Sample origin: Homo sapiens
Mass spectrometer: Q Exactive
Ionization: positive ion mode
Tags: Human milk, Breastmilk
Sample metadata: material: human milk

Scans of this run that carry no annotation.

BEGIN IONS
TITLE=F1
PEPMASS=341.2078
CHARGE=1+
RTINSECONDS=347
341.207 100
323.259 18
307.263 21
296.221 18
247.192 14
240.977 16
228.123 18
210.113 19
182.117 17
163.075 23
121.101 15
109.101 22
95.086 30
90.977 19
81.070 24
69.070 19
57.070 18
END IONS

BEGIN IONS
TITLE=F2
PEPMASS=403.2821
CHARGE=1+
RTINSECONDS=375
403.282 100
349.999 6
312.902 6
289.786 7
260.784 6
236.728 6
209.080 12
142.846 6
127.112 6
109.102 7
107.085 10
95.086 6
80.974 6
END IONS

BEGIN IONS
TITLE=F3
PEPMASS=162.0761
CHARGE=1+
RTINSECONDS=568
162.076 50
145.076 20
144.066 78
134.081 67
126.055 21
117.055 57
116.071 100
99.044 33
98.060 22
96.044 20
86.024 20
85.029 68
84.960 44
74.060 47
73.029 29
69.034 34
61.029 24
60.045 19
END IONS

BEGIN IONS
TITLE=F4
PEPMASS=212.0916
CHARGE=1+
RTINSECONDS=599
194.081 100
193.097 39
185.071 35
184.087 38
157.076 36
149.132 39
148.076 37
135.117 36
134.060 48
121.101 41
111.044 52
109.101 53
107.085 32
95.086 35
93.070 41
88.076 54
81.034 52
80.050 51
END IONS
